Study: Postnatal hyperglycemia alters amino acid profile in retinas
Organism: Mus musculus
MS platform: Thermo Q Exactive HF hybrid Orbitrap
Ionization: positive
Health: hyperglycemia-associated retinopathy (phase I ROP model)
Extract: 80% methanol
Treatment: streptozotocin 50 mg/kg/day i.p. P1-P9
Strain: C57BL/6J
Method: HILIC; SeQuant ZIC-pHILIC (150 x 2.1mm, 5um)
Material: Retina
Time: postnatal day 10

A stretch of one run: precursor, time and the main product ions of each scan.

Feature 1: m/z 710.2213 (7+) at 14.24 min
moz 56.0503 | I 32
moz 60.0453 | I 44
moz 70.0659 | I 115
moz 84.0449 | I 73
moz 84.0815 | I 264
moz 85.0844 | I 19
moz 86.0970 | I 32
moz 100.5327 | I 16
moz 102.0557 | I 35
moz 106.0502 | I 46
moz 129.1027 | I 99
moz 700.1956 | I 20
moz 702.0793 | I 24
moz 707.6490 | I 24
moz 707.9315 | I 23
moz 710.2179 | I 999
moz 3012.0776 | I 17
moz 4869.0815 | I 16

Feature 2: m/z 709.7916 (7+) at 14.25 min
moz 56.0502 | I 42
moz 60.0452 | I 68
moz 70.0659 | I 162
moz 84.0450 | I 116
moz 84.0814 | I 335
moz 85.0845 | I 14
moz 86.0969 | I 43
moz 102.0554 | I 31
moz 106.0501 | I 53
moz 115.4047 | I 14
moz 129.0661 | I 17
moz 129.1024 | I 154
moz 661.1484 | I 16
moz 700.2264 | I 26
moz 707.2244 | I 14
moz 707.3694 | I 16
moz 709.7878 | I 999
moz 810.5659 | I 15

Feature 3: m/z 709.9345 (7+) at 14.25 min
moz 56.0501 | I 32
moz 60.0451 | I 47
moz 70.0658 | I 123
moz 84.0452 | I 85
moz 84.0814 | I 253
moz 85.0847 | I 14
moz 86.0968 | I 31
moz 88.0395 | I 12
moz 102.0551 | I 29
moz 106.0503 | I 44
moz 129.1023 | I 122
moz 700.2117 | I 12
moz 703.5015 | I 16
moz 703.6438 | I 12
moz 707.3602 | I 15
moz 707.5004 | I 15
moz 707.6447 | I 13
moz 709.9296 | I 999

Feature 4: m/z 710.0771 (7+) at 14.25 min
moz 56.0504 | I 36
moz 60.0450 | I 43
moz 70.0659 | I 141
moz 84.0450 | I 89
moz 84.0815 | I 279
moz 85.0852 | I 15
moz 86.0973 | I 32
moz 88.0400 | I 16
moz 102.0552 | I 32
moz 106.0505 | I 44
moz 129.1025 | I 130
moz 303.3546 | I 18
moz 700.2937 | I 16
moz 703.6476 | I 22
moz 707.5029 | I 15
moz 710.0751 | I 999
moz 713.1592 | I 15
moz 810.5852 | I 21

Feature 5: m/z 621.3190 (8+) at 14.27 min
moz 56.0502 | I 150
moz 60.0451 | I 357
moz 70.0659 | I 453
moz 84.0451 | I 415
moz 84.0815 | I 872
moz 86.0969 | I 147
moz 102.0552 | I 167
moz 106.0504 | I 398
moz 129.1024 | I 462
moz 619.0642 | I 683
moz 619.1910 | I 525
moz 619.3151 | I 334
moz 619.4381 | I 158
moz 621.3168 | I 776
moz 694.9245 | I 758
moz 695.0684 | I 999
moz 695.2119 | I 624
moz 695.3571 | I 136

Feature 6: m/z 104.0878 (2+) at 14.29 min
moz 58.0659 | I 112
moz 59.0737 | I 35
moz 60.0815 | I 999

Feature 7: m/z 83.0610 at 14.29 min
moz 51.9722 | I 391
moz 54.2696 | I 354
moz 54.5051 | I 351
moz 61.2029 | I 361
moz 65.9206 | I 349
moz 76.8347 | I 368
moz 83.0610 | I 999

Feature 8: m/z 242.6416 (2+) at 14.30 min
moz 58.0659 | I 409
moz 67.0550 | I 94
moz 74.0245 | I 79
moz 84.0814 | I 425
moz 88.0399 | I 548
moz 116.0344 | I 83
moz 134.0453 | I 261
moz 153.6124 | I 213
moz 185.1287 | I 610
moz 233.6365 | I 130
moz 234.1279 | I 168
moz 240.1709 | I 179
moz 242.6423 | I 999
moz 303.3086 | I 90
moz 306.2179 | I 183
moz 334.2123 | I 122
moz 351.2365 | I 159
moz 369.2498 | I 318

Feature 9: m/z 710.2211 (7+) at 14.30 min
moz 56.0506 | I 16
moz 60.0452 | I 37
moz 70.0658 | I 88
moz 84.0451 | I 59
moz 84.0815 | I 204
moz 85.0846 | I 24
moz 102.0553 | I 22
moz 106.0505 | I 29
moz 129.1023 | I 92
moz 661.7403 | I 17
moz 699.9218 | I 19
moz 700.1879 | I 21
moz 701.9331 | I 14
moz 702.0699 | I 14
moz 707.6546 | I 13
moz 710.2183 | I 999
moz 810.9149 | I 17
moz 2408.8569 | I 14

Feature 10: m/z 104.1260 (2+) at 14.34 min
moz 58.0659 | I 106
moz 59.0737 | I 40
moz 60.0815 | I 999

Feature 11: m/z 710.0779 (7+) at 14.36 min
moz 56.0503 | I 23
moz 60.0452 | I 54
moz 70.0660 | I 107
moz 84.0449 | I 79
moz 84.0815 | I 234
moz 85.0847 | I 20
moz 86.0971 | I 27
moz 88.0400 | I 16
moz 101.0716 | I 18
moz 102.0558 | I 24
moz 106.0507 | I 51
moz 129.1024 | I 107
moz 628.3137 | I 16
moz 699.5576 | I 25
moz 699.7749 | I 21
moz 707.5042 | I 17
moz 710.0754 | I 999
moz 2408.0432 | I 15

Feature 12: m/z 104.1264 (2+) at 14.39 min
moz 58.0659 | I 120
moz 59.0738 | I 40
moz 60.0815 | I 999

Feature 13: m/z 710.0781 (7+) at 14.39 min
moz 56.0502 | I 38
moz 60.0450 | I 34
moz 70.0659 | I 122
moz 84.0451 | I 71
moz 84.0815 | I 220
moz 86.0970 | I 28
moz 106.0499 | I 37
moz 129.1026 | I 99
moz 226.1192 | I 15
moz 699.3193 | I 28
moz 707.4992 | I 16
moz 710.0737 | I 999
moz 810.5687 | I 14
moz 904.7000 | I 14
moz 1339.0266 | I 14
moz 2408.2229 | I 16
moz 4276.6499 | I 15
moz 4563.8062 | I 19

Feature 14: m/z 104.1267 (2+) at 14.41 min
moz 58.0659 | I 104
moz 59.0737 | I 36
moz 60.0815 | I 999

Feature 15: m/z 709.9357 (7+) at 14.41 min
moz 56.0504 | I 34
moz 60.0452 | I 53
moz 70.0659 | I 136
moz 84.0450 | I 80
moz 84.0815 | I 245
moz 85.0849 | I 16
moz 86.0972 | I 35
moz 102.0557 | I 21
moz 106.0504 | I 42
moz 129.1026 | I 97
moz 139.0872 | I 17
moz 226.1196 | I 23
moz 461.6181 | I 18
moz 703.3647 | I 21
moz 707.5125 | I 16
moz 709.9321 | I 999
moz 2059.0249 | I 18
moz 3998.1191 | I 18

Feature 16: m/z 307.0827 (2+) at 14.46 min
moz 56.0502 | I 91
moz 76.0223 | I 103
moz 76.0401 | I 283
moz 84.0451 | I 999
moz 85.0403 | I 124
moz 130.0501 | I 932
moz 131.0453 | I 63
moz 177.0331 | I 196
moz 179.0479 | I 118
moz 211.0205 | I 67
moz 231.0437 | I 272
moz 235.0214 | I 112
moz 243.0433 | I 108
moz 257.0775 | I 92
moz 275.5679 | I 115
moz 298.5705 | I 127
moz 307.0848 | I 127
moz 355.0741 | I 344

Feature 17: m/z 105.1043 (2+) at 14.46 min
moz 58.0659 | I 81
moz 59.0693 | I 116
moz 59.0737 | I 25
moz 60.0815 | I 736
moz 61.0849 | I 999

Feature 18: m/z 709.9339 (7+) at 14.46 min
moz 56.0502 | I 35
moz 60.0452 | I 51
moz 70.0658 | I 107
moz 84.0451 | I 85
moz 84.0814 | I 285
moz 85.0845 | I 20
moz 86.0970 | I 43
moz 102.0556 | I 35
moz 106.0505 | I 46
moz 129.1026 | I 112
moz 303.3531 | I 29
moz 680.4062 | I 19
moz 699.4551 | I 23
moz 703.5046 | I 22
moz 707.3683 | I 21
moz 707.7889 | I 22
moz 709.9316 | I 999
moz 730.3231 | I 22

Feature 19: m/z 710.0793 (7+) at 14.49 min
moz 56.0502 | I 38
moz 60.0451 | I 64
moz 70.0659 | I 163
moz 84.0451 | I 78
moz 84.0814 | I 273
moz 86.0969 | I 53
moz 101.0717 | I 20
moz 102.0554 | I 22
moz 106.0501 | I 55
moz 129.1023 | I 103
moz 628.3190 | I 20
moz 699.2737 | I 26
moz 701.7900 | I 22
moz 703.6439 | I 22
moz 707.6381 | I 36
moz 710.0732 | I 999
moz 1624.5072 | I 21
moz 4377.5415 | I 22

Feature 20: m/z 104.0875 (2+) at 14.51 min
moz 58.0659 | I 116
moz 59.0737 | I 32
moz 60.0815 | I 999

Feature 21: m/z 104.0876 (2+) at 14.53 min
moz 58.0659 | I 113
moz 59.0738 | I 35
moz 60.0815 | I 999

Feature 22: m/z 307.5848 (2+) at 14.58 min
moz 76.0220 | I 107
moz 76.0399 | I 243
moz 84.0451 | I 999
moz 85.0482 | I 221
moz 130.0499 | I 854
moz 131.0532 | I 197
moz 177.0329 | I 114
moz 179.0486 | I 82
moz 211.0206 | I 80
moz 231.0432 | I 155
moz 232.0437 | I 84
moz 235.0203 | I 84
moz 276.0684 | I 213
moz 299.0724 | I 109
moz 307.5834 | I 108
moz 309.0926 | I 100
moz 355.0725 | I 190
moz 356.0777 | I 229

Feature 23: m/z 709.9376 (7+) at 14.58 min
moz 56.0502 | I 37
moz 60.0452 | I 62
moz 69.0707 | I 19
moz 70.0659 | I 131
moz 84.0450 | I 96
moz 84.0815 | I 286
moz 86.0970 | I 35
moz 102.0553 | I 31
moz 106.0501 | I 53
moz 129.1027 | I 141
moz 353.4402 | I 22
moz 699.7026 | I 35
moz 709.9311 | I 999
moz 810.5824 | I 20
moz 1134.0200 | I 20
moz 1827.4626 | I 20
moz 2408.8833 | I 20
moz 3984.3748 | I 25

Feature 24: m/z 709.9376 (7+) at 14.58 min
moz 56.0502 | I 34
moz 60.0452 | I 34
moz 70.0660 | I 148
moz 84.0454 | I 85
moz 84.0815 | I 269
moz 86.0968 | I 26
moz 88.0395 | I 20
moz 102.0558 | I 33
moz 106.0505 | I 45
moz 129.1024 | I 125
moz 661.0587 | I 19
moz 661.3441 | I 33
moz 699.6818 | I 32
moz 709.9316 | I 999
moz 909.3933 | I 18
moz 2038.9324 | I 19
moz 2408.3796 | I 29
moz 3973.5239 | I 23

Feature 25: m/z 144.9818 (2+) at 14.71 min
moz 62.9297 | I 587
moz 94.8220 | I 34
moz 121.9663 | I 999
moz 144.9822 | I 91

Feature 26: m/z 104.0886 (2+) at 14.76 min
moz 58.0659 | I 112
moz 59.0738 | I 35
moz 60.0815 | I 999

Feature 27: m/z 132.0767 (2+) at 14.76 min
moz 55.4473 | I 33
moz 56.5492 | I 48
moz 68.8744 | I 35
moz 77.8868 | I 39
moz 78.2664 | I 37
moz 78.2712 | I 41
moz 87.7508 | I 39
moz 88.3564 | I 47
moz 89.3309 | I 40
moz 90.0556 | I 999
moz 100.5313 | I 44
moz 111.9968 | I 34
moz 126.8825 | I 41
moz 132.0768 | I 697

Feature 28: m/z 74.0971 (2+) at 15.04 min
moz 53.7908 | I 7
moz 57.0708 | I 12
moz 57.1060 | I 8
moz 59.8399 | I 7
moz 61.1449 | I 8
moz 74.0972 | I 999

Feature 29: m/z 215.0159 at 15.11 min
moz 72.9983 | I 33
moz 74.0275 | I 31
moz 74.0974 | I 37
moz 215.0163 | I 999

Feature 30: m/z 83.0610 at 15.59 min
moz 56.1079 | I 484
moz 64.3840 | I 424
moz 68.6776 | I 491
moz 83.0608 | I 999

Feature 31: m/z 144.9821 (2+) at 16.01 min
moz 62.6579 | I 31
moz 62.9298 | I 553
moz 81.1265 | I 28
moz 92.9655 | I 30
moz 121.9665 | I 999
moz 144.9821 | I 88
moz 159.2399 | I 27

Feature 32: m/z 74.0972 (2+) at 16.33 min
moz 55.1972 | I 8
moz 57.1443 | I 8
moz 61.7555 | I 8
moz 74.0972 | I 999

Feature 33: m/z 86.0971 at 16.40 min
moz 61.0930 | I 11
moz 69.0706 | I 84
moz 86.0971 | I 999

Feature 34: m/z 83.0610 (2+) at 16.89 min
moz 51.0353 | I 174
moz 54.2082 | I 190
moz 55.0550 | I 999
moz 56.5483 | I 202
moz 62.6577 | I 189
moz 69.8128 | I 168
moz 83.0608 | I 550
moz 104.9108 | I 190

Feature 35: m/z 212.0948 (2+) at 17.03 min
moz 56.0503 | I 69
moz 58.0659 | I 65
moz 59.0499 | I 15
moz 68.9978 | I 10
moz 70.0657 | I 7
moz 72.0815 | I 52
moz 88.0763 | I 16
moz 90.0920 | I 42
moz 123.0115 | I 35
moz 129.0185 | I 8
moz 166.0501 | I 57
moz 168.0689 | I 9
moz 184.0601 | I 9
moz 212.0951 | I 999

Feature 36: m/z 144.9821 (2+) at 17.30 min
moz 57.3924 | I 42
moz 61.5386 | I 36
moz 62.6594 | I 40
moz 62.9298 | I 559
moz 89.6028 | I 35
moz 103.3767 | I 34
moz 103.9563 | I 43
moz 121.9665 | I 999
moz 144.9821 | I 86

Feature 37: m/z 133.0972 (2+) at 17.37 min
moz 51.9079 | I 35
moz 57.4694 | I 35
moz 70.0659 | I 999
moz 115.0872 | I 42
moz 116.0710 | I 280
moz 118.5095 | I 36
moz 122.1013 | I 29

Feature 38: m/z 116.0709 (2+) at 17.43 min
moz 70.0659 | I 999
moz 83.1652 | I 14
moz 85.8042 | I 14
moz 89.0643 | I 14
moz 100.5296 | I 16
moz 116.0709 | I 159
moz 124.0049 | I 14

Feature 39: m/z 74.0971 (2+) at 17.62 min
moz 54.4525 | I 8
moz 56.5852 | I 7
moz 57.0707 | I 13
moz 62.6554 | I 10
moz 66.4937 | I 7
moz 74.0972 | I 999

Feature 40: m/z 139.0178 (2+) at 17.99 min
moz 56.9656 | I 999
moz 77.2678 | I 389
moz 89.4691 | I 366
moz 89.5716 | I 354
moz 115.2758 | I 397
moz 157.0793 | I 524

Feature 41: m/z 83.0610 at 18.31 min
moz 83.0608 | I 999

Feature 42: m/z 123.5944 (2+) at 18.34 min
moz 58.0659 | I 310
moz 59.0738 | I 243
moz 60.0817 | I 91
moz 67.0549 | I 148
moz 68.6525 | I 73
moz 69.8153 | I 69
moz 78.0633 | I 999
moz 92.0790 | I 183
moz 97.0532 | I 152
moz 99.0918 | I 80
moz 117.1030 | I 364
moz 155.9668 | I 73
moz 183.1497 | I 573
moz 186.9489 | I 74
moz 199.3118 | I 67
moz 216.6891 | I 322
moz 226.0444 | I 69
moz 229.1548 | I 441

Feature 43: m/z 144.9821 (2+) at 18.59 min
moz 59.1777 | I 32
moz 61.9142 | I 29
moz 62.9298 | I 573
moz 64.0815 | I 32
moz 66.7383 | I 31
moz 67.6717 | I 33
moz 69.8149 | I 39
moz 75.3995 | I 31
moz 84.8718 | I 38
moz 99.8745 | I 33
moz 121.9665 | I 999
moz 130.2931 | I 37
moz 144.9819 | I 103
moz 157.0755 | I 51

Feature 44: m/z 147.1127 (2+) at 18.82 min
moz 55.5567 | I 36
moz 56.5495 | I 29
moz 81.0132 | I 35
moz 84.0814 | I 999
moz 130.0864 | I 324
moz 157.0814 | I 45

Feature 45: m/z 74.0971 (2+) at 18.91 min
moz 50.5329 | I 8
moz 56.5481 | I 9
moz 57.0708 | I 9
moz 72.4470 | I 8
moz 74.0971 | I 999
moz 84.0855 | I 8
moz 93.0185 | I 8

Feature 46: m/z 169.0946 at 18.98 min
moz 51.9278 | I 88
moz 56.5476 | I 99
moz 58.6420 | I 95
moz 67.3962 | I 82
moz 75.6509 | I 105
moz 76.7579 | I 92
moz 78.2663 | I 91
moz 100.5303 | I 133
moz 115.4014 | I 91
moz 130.4722 | I 96
moz 152.0684 | I 136
moz 169.0948 | I 999

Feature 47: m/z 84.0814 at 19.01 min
moz 55.0549 | I 25
moz 56.0503 | I 239
moz 66.9277 | I 13
moz 67.0550 | I 27
moz 84.0814 | I 999

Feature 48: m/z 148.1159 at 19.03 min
moz 84.0814 | I 241
moz 85.0847 | I 999
moz 110.9106 | I 49
moz 131.0903 | I 329

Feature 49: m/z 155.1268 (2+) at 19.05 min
moz 57.3858 | I 13
moz 60.0574 | I 62
moz 62.5127 | I 11
moz 68.9861 | I 11
moz 72.0716 | I 27
moz 78.2653 | I 14
moz 90.0952 | I 999
moz 102.6250 | I 11
moz 115.4018 | I 13
moz 137.1036 | I 411
moz 155.1273 | I 55

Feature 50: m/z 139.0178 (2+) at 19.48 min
moz 56.9655 | I 999
moz 61.5442 | I 320
moz 62.6558 | I 318
moz 71.1580 | I 380
moz 115.3999 | I 319

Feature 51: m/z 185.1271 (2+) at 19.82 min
moz 64.0508 | I 500
moz 66.7722 | I 20
moz 75.0763 | I 999
moz 77.0921 | I 27
moz 81.4843 | I 20
moz 110.4851 | I 24
moz 120.0945 | I 31
moz 122.0848 | I 327
moz 125.1686 | I 24
moz 138.1056 | I 97
moz 167.1038 | I 191
moz 167.1171 | I 37
moz 185.1274 | I 954

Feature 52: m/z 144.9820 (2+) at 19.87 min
moz 51.2917 | I 38
moz 62.6588 | I 33
moz 62.9298 | I 558
moz 68.7010 | I 37
moz 103.9560 | I 32
moz 121.9665 | I 999
moz 144.9825 | I 91
moz 151.1753 | I 37

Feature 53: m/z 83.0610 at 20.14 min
moz 51.8688 | I 342
moz 78.2687 | I 406
moz 83.0611 | I 999

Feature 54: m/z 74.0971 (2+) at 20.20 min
moz 50.5446 | I 8
moz 57.0708 | I 16
moz 59.4243 | I 10
moz 62.6607 | I 8
moz 69.2816 | I 8
moz 74.0972 | I 999
moz 78.2690 | I 11

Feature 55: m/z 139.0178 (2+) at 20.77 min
moz 51.2899 | I 274
moz 56.5462 | I 267
moz 56.9654 | I 999
moz 88.3745 | I 264
moz 155.2154 | I 263

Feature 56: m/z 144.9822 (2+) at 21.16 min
moz 62.9298 | I 517
moz 66.2352 | I 39
moz 68.8729 | I 37
moz 71.6650 | I 39
moz 80.2395 | I 33
moz 83.3140 | I 42
moz 103.9556 | I 52
moz 121.9665 | I 999
moz 144.9820 | I 73
moz 146.6566 | I 38

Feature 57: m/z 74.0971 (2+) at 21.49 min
moz 50.1605 | I 6
moz 54.3589 | I 6
moz 57.0705 | I 12
moz 74.0971 | I 999

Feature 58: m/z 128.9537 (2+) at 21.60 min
moz 62.9825 | I 247
moz 83.6952 | I 50
moz 96.9067 | I 49
moz 117.5478 | I 59
moz 128.9537 | I 999

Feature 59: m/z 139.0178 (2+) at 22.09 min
moz 50.7600 | I 299
moz 56.4313 | I 350
moz 56.9657 | I 999
moz 73.2364 | I 275
moz 100.5272 | I 295
moz 119.0455 | I 263
moz 119.7484 | I 297
moz 157.0751 | I 325

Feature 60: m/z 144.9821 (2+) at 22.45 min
moz 56.2531 | I 39
moz 62.9299 | I 602
moz 64.4087 | I 34
moz 81.6444 | I 35
moz 100.5312 | I 44
moz 121.9665 | I 999
moz 144.9820 | I 81
